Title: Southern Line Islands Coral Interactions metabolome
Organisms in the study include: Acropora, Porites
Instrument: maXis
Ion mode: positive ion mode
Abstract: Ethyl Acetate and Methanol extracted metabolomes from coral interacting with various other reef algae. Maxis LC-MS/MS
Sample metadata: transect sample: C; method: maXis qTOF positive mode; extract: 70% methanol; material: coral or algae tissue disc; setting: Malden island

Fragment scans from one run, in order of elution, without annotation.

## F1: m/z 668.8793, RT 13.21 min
<pre>
188.0663	41
226.9502	100
228.9631	39
242.9314	35
242.9367	40
277.1476	34
294.9460	39
323.1756	42
349.1865	34
352.2280	34
359.2025	35
362.9319	45
369.1230	34
378.9190	42
427.1331	36
430.9109	51
464.3083	44
566.8934	43
578.9886	38
665.4590	34
666.4135	43
666.4537	53
</pre>

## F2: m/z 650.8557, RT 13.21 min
<pre>
158.9636	38
176.9361	23
183.1043	24
226.8928	25
226.9493	100
242.9263	96
264.8810	26
266.1847	23
288.9200	25
306.8984	22
309.1829	28
331.1132	23
338.2388	34
362.9240	35
363.1818	29
368.1447	24
406.9019	24
437.1789	23
498.8916	28
648.4309	28
648.5756	22
649.2901	23
</pre>

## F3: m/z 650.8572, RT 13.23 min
<pre>
117.0709	39
140.0433	54
158.9610	72
226.9526	78
242.9253	100
243.1352	43
273.1795	42
307.9002	39
308.8929	68
309.7155	42
324.1033	47
424.9030	50
430.9134	39
436.8632	50
442.8407	42
448.8672	38
502.2632	39
515.1329	39
530.8769	46
550.4569	42
566.9546	38
647.2186	44
</pre>

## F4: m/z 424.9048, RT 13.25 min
<pre>
133.0067	36
140.1468	36
145.0186	36
152.9892	39
153.0507	39
155.0095	33
155.0442	36
176.9812	34
186.1199	33
193.1221	36
206.0377	37
214.9167	100
232.9321	52
237.1090	35
251.9420	36
258.9896	39
295.1581	40
303.8830	49
310.2900	39
333.3263	42
356.1801	34
423.1649	47
</pre>

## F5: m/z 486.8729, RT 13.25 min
<pre>
214.9189	37
220.9322	34
248.9291	36
286.8973	55
288.9184	57
318.2853	37
326.1883	49
341.1071	43
350.8984	100
351.9038	40
372.8763	42
398.6736	34
399.8507	41
401.9669	35
405.0093	43
412.9345	34
421.2877	41
448.1840	34
466.9456	49
473.4148	35
481.2594	36
484.2951	59
</pre>

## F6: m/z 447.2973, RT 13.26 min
<pre>
186.9261	44
188.1538	24
214.9178	48
215.9212	27
225.0230	24
244.0763	27
249.1171	26
258.8294	28
272.7091	26
280.2278	26
289.1334	41
289.2518	34
332.8396	24
341.2472	27
347.1701	28
349.3169	32
378.3267	25
387.2204	25
399.2222	25
425.2884	28
445.3164	43
447.2932	100
</pre>

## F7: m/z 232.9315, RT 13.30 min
<pre>
96.9256	30
109.0160	31
112.0058	39
116.9889	42
123.0655	28
126.9553	36
129.0539	28
138.9923	32
140.9171	28
141.9219	29
144.0280	25
146.9014	24
153.0260	25
157.8923	40
158.9253	100
168.9225	27
172.9323	29
175.0957	28
176.1428	29
176.9414	29
178.9220	24
181.0153	29
</pre>

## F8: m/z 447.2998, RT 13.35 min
<pre>
107.0816	90
109.1032	96
122.1069	100
123.0456	84
140.9112	78
204.9363	92
206.9327	98
209.0451	80
211.0617	86
216.0498	78
216.9107	90
237.1054	90
246.0483	90
263.0861	86
291.1605	80
296.1674	100
297.1517	92
324.3680	98
337.8618	100
358.8517	78
363.9066	78
438.8408	78
</pre>

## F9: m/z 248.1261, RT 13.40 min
<pre>
113.0593	38
117.0686	38
121.9904	44
122.9706	38
125.0006	37
127.8921	38
132.9010	38
135.0539	85
135.0735	44
136.0711	37
140.9108	40
141.9527	37
147.0196	50
155.0788	40
158.9318	37
162.9235	53
167.0265	36
167.9164	100
177.9086	42
203.9375	38
221.0518	43
234.0811	38
</pre>

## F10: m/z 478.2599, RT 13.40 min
<pre>
159.1176	67
167.0728	89
227.0697	100
231.1423	77
238.9971	95
246.8795	86
279.1292	70
294.1330	65
295.1511	77
305.9925	65
310.3705	96
321.0109	67
322.1816	74
365.1949	65
367.1525	70
374.1147	79
387.7961	96
400.9099	65
404.2804	67
421.1527	84
421.1976	67
475.2612	77
</pre>

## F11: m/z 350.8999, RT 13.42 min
<pre>
90.0243	86
123.0366	66
149.0948	67
161.0967	69
169.0412	72
173.1231	89
185.1108	67
188.0005	73
216.9632	84
220.8737	73
227.0513	80
248.9004	80
271.9038	80
274.8491	91
279.9308	73
289.1768	77
307.1385	73
313.7241	80
316.8978	69
319.1516	83
324.0128	94
349.1884	100
</pre>

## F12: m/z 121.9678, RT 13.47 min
<pre>
100.9539	71
105.0685	96
106.0665	100
</pre>
